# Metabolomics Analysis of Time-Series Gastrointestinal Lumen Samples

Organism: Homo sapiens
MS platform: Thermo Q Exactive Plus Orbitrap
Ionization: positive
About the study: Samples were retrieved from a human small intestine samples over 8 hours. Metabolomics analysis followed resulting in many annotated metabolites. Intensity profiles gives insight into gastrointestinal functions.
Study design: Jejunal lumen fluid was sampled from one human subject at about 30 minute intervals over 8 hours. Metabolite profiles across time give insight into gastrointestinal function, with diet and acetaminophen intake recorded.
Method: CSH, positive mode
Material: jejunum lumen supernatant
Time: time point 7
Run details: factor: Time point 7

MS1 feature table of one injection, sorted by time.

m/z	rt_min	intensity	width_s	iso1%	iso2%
744.854	9.09	1.2e5	4	-	-
141.139	9.09	9.9e4	3	-	-
469.330	9.09	1.6e5	3	-	-
196.162	9.10	1.4e5	5	-	-
892.761	9.10	1.4e5	3	-	-
524.845	9.10	1.2e5	4	-	-
302.142	9.10	1.1e5	4	-	-
214.061	9.11	1.0e5	5	-	-
196.119	9.13	1.1e5	13	-	-
492.886	9.13	1.0e5	4	-	-
196.122	9.13	9.5e4	13	-	-
180.103	9.15	1.4e5	10	-	-
170.155	9.15	1.0e5	3	-	-
214.071	9.16	3.1e5	3	-	-
214.116	9.16	1.9e5	5	-	-
214.068	9.16	1.8e5	19	-	-
198.197	9.16	1.3e5	4	-	-
196.222	9.16	9.4e4	4	-	-
214.057	9.18	1.1e5	8	-	-
213.229	9.19	2.0e5	5	-	-
214.958	9.19	1.8e5	5	-	-
196.160	9.20	1.4e5	2	-	-
321.261	9.21	1.2e5	3	-	-
135.102	9.22	6.0e5	67	6	-
214.030	9.22	4.1e5	9	-	-
180.160	9.22	1.3e5	5	-	-
378.300	9.22	1.2e5	5	-	-
198.134	9.22	9.9e4	21	-	-
214.110	9.23	2.9e5	12	-	-
278.895	9.24	1.5e5	11	-	-
159.027	9.24	1.2e5	8	-	-
122.097	9.24	1.0e5	9	-	-
220.168	9.25	1.1e5	3	-	-
448.352	9.25	1.1e5	6	-	-
718.855	9.25	9.5e4	3	-	-
360.325	9.25	1.1e5	2	-	-
346.882	9.27	1.0e5	6	-	-
214.113	9.28	1.8e5	15	-	-
198.197	9.28	1.3e5	5	-	-
234.116	9.28	1.1e5	3	-	-
228.233	9.28	9.7e4	7	-	-
210.059	9.28	1.4e5	4	-	-
256.047	9.28	1.0e5	3	-	-
214.075	9.29	6.1e5	168	-	-
196.181	9.30	1.7e5	17	-	-
366.374	9.30	1.2e5	3	-	-
449.155	9.30	9.8e4	9	-	-
480.843	9.31	1.2e5	8	-	-
352.247	9.31	1.5e5	12	-	-
181.170	9.31	9.5e4	4	-	-
214.036	9.32	4.9e5	7	-	-
294.244	9.32	1.9e5	4	-	-
196.160	9.32	1.5e5	7	-	-
214.117	9.32	1.4e5	4	-	-
199.184	9.34	1.1e5	5	-	-
490.872	9.35	1.2e5	6	-	-
214.065	9.37	1.4e5	10	-	-
172.134	9.37	1.2e5	6	-	-
466.887	9.38	1.7e5	29	-	-
805.552	9.38	1.1e5	3	-	-
885.676	9.39	1.3e5	5	-	-
198.958	9.39	9.7e4	5	-	-
750.797	9.41	9.5e4	4	-	-
342.870	9.41	1.0e5	5	-	-
214.113	9.42	2.0e5	7	-	-
233.123	9.44	9.7e4	6	-	-
214.071	9.45	2.8e5	6	-	-
196.162	9.45	1.4e5	8	-	-
160.015	9.47	1.2e5	3	-	-
771.608	9.47	6.4e5	5	56	25
766.653	9.47	4.2e5	4	58	-
787.582	9.47	3.0e5	5	42	-
196.160	9.47	1.7e5	13	-	-
145.018	9.47	1.1e5	4	-	-
381.300	9.47	1.0e5	4	-	-
854.830	9.47	9.7e4	6	-	-
321.261	9.49	1.6e5	6	-	-
626.350	9.50	1.5e5	2	-	-
214.061	9.50	1.2e5	4	-	-
138.092	9.50	9.7e4	5	-	-
214.123	9.50	9.5e4	6	-	-
198.197	9.50	1.5e5	14	-	-
215.106	9.50	1.2e5	31	-	-
140.998	9.50	1.2e5	4	-	-
401.375	9.50	1.1e5	11	-	-
666.838	9.52	1.2e5	4	-	-
901.650	9.53	1.9e5	5	73	-
292.227	9.53	1.0e5	6	-	-
198.178	9.53	3.1e5	73	-	-
214.037	9.53	2.0e5	4	-	-
908.753	9.54	4.0e5	5	59	26
863.694	9.54	1.9e5	3	63	-
907.732	9.54	1.2e5	2	-	-
893.725	9.54	1.0e5	4	90	-
682.809	9.54	9.8e4	3	-	-
950.800	9.55	2.4e5	4	91	-
964.814	9.55	1.5e5	3	-	-
297.263	9.56	1.7e5	6	-	-
841.806	9.57	2.7e5	5	-	-
209.202	9.57	1.7e5	6	-	-
158.020	9.57	1.2e5	4	-	-
215.152	9.57	9.5e4	6	-	-
792.656	9.58	4.9e5	5	54	19
799.758	9.58	4.0e5	5	43	-
855.820	9.58	2.0e5	5	73	-
298.275	9.59	1.6e5	15	-	-
196.181	9.59	1.5e5	4	-	-
1166.959	9.59	1.4e5	4	-	-
775.675	9.59	1.4e5	3	-	-
400.905	9.59	1.0e5	3	-	-
842.807	9.60	1.5e5	5	-	-
770.719	9.60	1.1e5	3	-	-
196.120	9.60	1.1e5	11	-	-
412.855	9.60	1.1e5	2	-	-
159.027	9.60	1.3e5	31	-	-
602.862	9.60	1.3e5	10	-	-
285.291	9.62	9.7e4	6	-	-
718.855	9.63	1.1e5	2	-	-
214.031	9.64	5.8e5	5	-	-
196.162	9.64	1.3e5	9	-	-
241.223	9.64	9.8e4	6	-	-
761.645	9.65	1.6e5	2	-	-
352.247	9.65	1.4e5	7	-	-
469.331	9.65	1.3e5	10	-	-
561.560	9.65	1.1e5	4	-	-
214.110	9.66	3.2e5	11	-	-
140.998	9.67	9.4e4	4	-	-
156.139	9.67	1.3e5	3	-	-
600.848	9.68	1.3e5	2	-	-
198.178	9.70	2.7e5	5	-	-
214.061	9.71	9.6e4	5	-	-
320.257	9.72	6.2e5	211	-	-
341.318	9.72	1.5e5	8	-	-
786.842	9.72	1.1e5	3	-	-
449.339	9.73	3.3e5	72	-	-
284.911	9.73	1.4e5	7	-	-
217.099	9.73	1.1e5	2	-	-
805.552	9.73	1.1e5	3	-	-
760.824	9.73	1.0e5	5	-	-
187.127	9.73	9.7e4	17	-	-
125.108	9.73	5.8e5	51	-	-
214.106	9.73	4.7e5	30	-	-
422.328	9.73	1.3e5	4	-	-
161.007	9.73	1.0e5	12	-	-
214.145	9.74	4.4e5	4	-	-
218.085	9.74	2.1e5	15	-	-
214.121	9.76	1.4e5	7	-	-
264.929	9.76	1.1e5	5	-	-
140.998	9.76	1.1e5	6	-	-
657.509	9.76	9.9e4	3	-	-
215.036	9.76	9.7e4	5	-	-
196.181	9.79	1.8e5	13	-	-
214.113	9.79	1.7e5	4	-	-
198.178	9.80	2.9e5	23	-	-
142.997	9.80	2.8e5	23	-	-
196.160	9.80	1.7e5	20	-	-
301.149	9.80	1.1e5	4	-	-
210.059	9.80	1.4e5	3	-	-
138.128	9.81	1.7e5	21	-	-
140.998	9.81	1.2e5	6	-	-
125.987	9.82	1.2e5	3	-	-
334.237	9.83	2.0e5	13	-	-
743.634	9.83	1.3e5	2	-	-
383.332	9.83	1.1e5	5	-	-
414.870	9.83	1.0e5	4	-	-
350.256	9.83	1.5e5	6	-	-
196.162	9.83	1.2e5	2	-	-
712.837	9.83	1.0e5	8	-	-
197.168	9.84	1.2e5	30	-	-
430.245	9.86	3.6e5	65	-	-
398.899	9.86	9.5e4	5	-	-
128.954	9.87	1.1e5	5	-	-
142.160	9.87	1.1e5	5	-	-
159.027	9.88	1.2e5	6	-	-
378.299	9.89	1.5e5	9	-	-
302.142	9.89	1.3e5	6	-	-
399.396	9.89	1.2e5	6	-	-
456.858	9.89	9.5e4	2	-	-
142.004	9.90	4.5e5	29	-	-
196.220	9.90	1.1e5	9	-	-
187.058	9.91	2.7e5	294	-	-
159.027	9.91	1.6e5	25	-	-
140.997	9.91	1.3e5	5	-	-
291.244	9.91	1.3e5	12	-	-
239.150	9.91	1.1e5	4	-	-
227.207	9.92	1.6e5	10	-	-
196.120	9.92	1.1e5	5	-	-
480.843	9.93	1.0e5	5	-	-
548.470	9.93	9.8e4	3	-	-
214.031	9.94	6.5e5	7	-	-
252.047	9.94	2.2e5	42	-	-
350.232	9.95	1.1e5	6	-	-
804.550	9.96	3.7e5	29	-	-
198.197	9.96	1.3e5	5	-	-
238.069	9.96	1.0e5	5	-	-
336.231	9.96	9.9e4	2	-	-
588.821	9.97	1.1e5	3	-	-
196.181	9.98	1.7e5	6	-	-
220.168	9.98	1.1e5	1	-	-
223.217	9.98	1.0e5	10	-	-
214.110	9.99	3.3e5	38	-	-
214.068	9.99	2.1e5	28	-	-
524.845	9.99	1.2e5	5	-	-
278.894	9.99	1.1e5	3	-	-
214.059	9.99	1.1e5	8	-	-
344.867	9.99	9.6e4	3	-	-
257.169	9.99	9.5e4	28	-	-
214.150	10.00	6.3e5	9	-	-
158.035	10.00	1.4e5	41	-	-
138.092	10.00	1.3e5	4	-	-
478.845	10.01	1.5e5	5	-	-
241.223	10.01	1.1e5	8	-	-
360.325	10.01	1.0e5	5	-	-
321.261	10.02	1.8e5	3	-	-
378.299	10.02	1.6e5	3	-	-
338.268	10.02	1.1e5	5	-	-
125.108	10.02	5.7e5	2	-	-
170.028	10.02	9.7e4	3	-	-
214.030	10.03	5.8e5	5	-	-
214.065	10.03	2.0e5	3	-	-
232.115	10.04	1.2e5	83	-	-
196.120	10.04	1.1e5	21	-	-
214.954	10.04	1.1e5	4	-	-
215.106	10.05	1.3e5	5	-	-
448.352	10.05	1.1e5	4	-	-
687.607	10.06	1.5e5	3	37	-
590.818	10.06	9.7e4	3	-	-
214.116	10.06	1.7e5	16	-	-
198.197	10.06	1.3e5	4	-	-
196.222	10.06	9.7e4	7	-	-
236.169	10.07	1.6e5	13	-	-
214.037	10.08	4.1e5	4	-	-
227.956	10.11	1.4e5	3	-	-
456.858	10.11	1.0e5	5	-	-
669.560	10.12	2.0e5	3	-	-
416.375	10.12	9.9e4	8	-	-
709.592	10.13	1.1e5	3	-	-
125.108	10.14	5.4e5	10	-	-
149.060	10.14	1.0e5	10	-	-
196.160	10.15	1.8e5	16	-	-
228.233	10.15	1.1e5	21	-	-
158.020	10.15	1.3e5	18	-	-
140.998	10.15	1.2e5	6	-	-
548.830	10.16	1.0e5	3	-	-
199.184	10.16	9.6e4	14	-	-
215.152	10.17	1.0e5	9	-	-
160.015	10.18	1.3e5	4	-	-
234.116	10.20	9.5e4	10	-	-
214.106	10.21	4.7e5	4	-	-
214.113	10.22	2.1e5	17	-	-
187.127	10.23	9.6e4	4	-	-
214.071	10.24	3.5e5	13	-	-
304.262	10.24	1.8e5	25	-	-
209.202	10.24	1.7e5	25	-	-
626.351	10.24	1.3e5	9	-	-
121.029	10.24	1.0e5	4	-	-
215.106	10.24	1.1e5	3	-	-
682.808	10.25	1.1e5	2	-	-
196.162	10.26	1.3e5	9	-	-
170.118	10.26	1.2e5	4	-	-
214.121	10.26	1.1e5	7	-	-
198.178	10.27	2.8e5	13	-	-
213.229	10.27	1.9e5	4	-	-
214.958	10.27	1.9e5	16	-	-
385.381	10.27	1.6e5	6	-	-
378.299	10.29	1.1e5	7	-	-
227.207	10.30	1.8e5	4	-	-
360.325	10.30	1.1e5	5	-	-
692.837	10.32	2.0e5	5	-	-
318.242	10.33	4.7e5	145	-	-
217.106	10.33	3.6e5	184	-	-
744.854	10.33	2.3e5	2	-	-
350.232	10.33	1.1e5	5	-	-
805.553	10.33	1.0e5	5	-	-
161.007	10.33	9.5e4	6	-	-
167.155	10.33	1.6e5	6	-	-
196.181	10.33	1.5e5	5	-	-
196.159	10.33	1.5e5	4	-	-
128.954	10.33	1.2e5	2	-	-
776.814	10.33	1.0e5	10	-	-
196.181	10.36	1.6e5	5	-	-
214.123	10.36	1.1e5	4	-	-
209.202	10.37	1.8e5	2	-	-
462.875	10.37	1.1e5	8	-	-
432.241	10.37	9.6e4	5	-	-
140.127	10.38	1.1e5	3	-	-
708.826	10.39	1.0e5	13	-	-
268.228	10.40	1.1e5	5	-	-
217.099	10.40	9.9e4	5	-	-
449.156	10.40	9.6e4	7	-	-
140.997	10.41	1.2e5	9	-	-
198.197	10.42	1.2e5	7	-	-
160.015	10.42	1.1e5	3	-	-
158.155	10.42	1.0e5	2	-	-
666.838	10.43	1.1e5	6	-	-
258.151	10.43	2.4e5	25	-	-
196.219	10.43	1.2e5	5	-	-
805.553	10.43	1.1e5	5	-	-
186.186	10.43	1.0e5	2	-	-
198.237	10.43	9.5e4	7	-	-
196.181	10.44	1.5e5	12	-	-
158.035	10.44	1.3e5	22	-	-
183.195	10.45	1.0e5	5	-	-
448.352	10.46	1.3e5	2	-	-
160.032	10.46	1.1e5	3	-	-
214.061	10.46	1.7e5	4	-	-
291.244	10.46	1.3e5	10	-	-
350.232	10.47	1.0e5	8	-	-
339.346	10.48	1.2e5	7	-	-
414.870	10.48	1.1e5	8	-	-
214.110	10.49	3.0e5	6	-	-
214.116	10.50	1.7e5	15	-	-
140.998	10.50	1.2e5	10	-	-
844.803	10.50	1.2e5	5	-	-
256.047	10.51	1.1e5	6	-	-
198.134	10.51	1.0e5	4	-	-
151.097	10.52	1.8e5	11	-	-
260.095	10.52	1.3e5	3	-	-
215.036	10.52	9.8e4	4	-	-
711.608	10.53	1.1e5	3	-	-
214.145	10.54	5.3e5	7	-	-
195.187	10.54	1.9e5	2	-	-
671.577	10.54	1.8e5	4	57	-
172.134	10.55	1.4e5	4	-	-
734.826	10.55	1.4e5	2	-	-
178.123	10.55	1.1e5	3	-	-
412.855	10.55	1.2e5	3	-	-
321.261	10.55	1.2e5	5	-	-
159.027	10.56	1.4e5	23	-	-
228.233	10.56	1.1e5	5	-	-
257.169	10.56	9.6e4	18	-	-
214.109	10.57	3.7e5	3	-	-
744.854	10.57	1.8e5	12	-	-
215.106	10.57	1.3e5	13	-	-
158.064	10.57	1.1e5	6	-	-
337.256	10.57	1.0e5	5	-	-
198.177	10.58	2.8e5	25	-	-
214.068	10.58	2.3e5	15	-	-
802.814	10.58	9.9e4	8	-	-
774.690	10.59	1.4e5	5	-	-
283.284	10.59	1.2e5	10	-	-
793.614	10.60	5.4e5	5	64	21
856.779	10.60	2.4e5	5	71	-
385.348	10.60	2.2e5	5	-	-
799.695	10.60	1.8e5	5	-	-
367.337	10.60	1.8e5	4	-	-
196.181	10.60	1.5e5	4	-	-
620.512	10.60	1.3e5	3	-	-
214.953	10.60	1.0e5	3	-	-
379.918	10.60	9.9e4	6	-	-
800.717	10.61	5.0e5	5	65	24
842.764	10.61	4.6e5	4	60	-
1167.918	10.61	1.9e5	4	81	-
278.249	10.61	1.0e5	4	-	-
214.030	10.61	5.2e5	6	-	-
619.508	10.61	1.8e5	5	-	-
213.228	10.61	1.6e5	2	-	-
372.048	10.61	1.1e5	5	-	-
416.375	10.61	1.0e5	9	-	-
447.906	10.62	1.4e5	4	-	-
214.120	10.62	1.0e5	5	-	-
199.182	10.65	9.9e4	13	-	-
291.244	10.66	1.6e5	5	-	-
196.162	10.68	1.1e5	3	-	-
214.071	10.69	4.8e5	5	-	-
142.004	10.69	3.7e5	4	-	-
843.766	10.69	2.7e5	5	-	-
213.228	10.69	2.0e5	3	-	-
718.855	10.69	1.2e5	5	-	-
492.886	10.70	9.6e4	4	-	-
854.830	10.70	9.6e4	10	-	-
196.160	10.71	1.5e5	8	-	-
232.115	10.71	1.1e5	56	-	-
369.353	10.72	5.9e5	5	25	-
800.717	10.72	4.7e5	5	61	23
856.779	10.72	3.0e5	5	62	-
214.113	10.72	2.9e5	6	-	-
794.617	10.72	2.6e5	6	50	-
619.508	10.72	1.7e5	5	35	-
214.064	10.72	1.6e5	10	-	-
1167.917	10.72	1.6e5	4	100	-
450.343	10.72	1.2e5	4	-	-
842.764	10.73	4.2e5	5	-	-
181.170	10.73	1.2e5	9	-	-
152.144	10.73	9.9e4	4	-	-
215.151	10.73	9.6e4	19	-	-
198.196	10.74	1.3e5	3	-	-
130.162	10.74	2.3e5	5	-	-
532.860	10.75	9.5e4	23	-	-
196.181	10.76	1.7e5	5	-	-
401.375	10.77	1.0e5	15	-	-
142.160	10.77	1.2e5	4	-	-
718.854	10.80	1.1e5	7	-	-
319.245	10.80	9.7e4	6	-	-
158.020	10.81	1.4e5	20	-	-
241.223	10.81	1.3e5	5	-	-
462.875	10.82	1.1e5	4	-	-
214.065	10.83	1.5e5	12	-	-
199.182	10.83	9.9e4	13	-	-
198.178	10.83	2.9e5	13	-	-
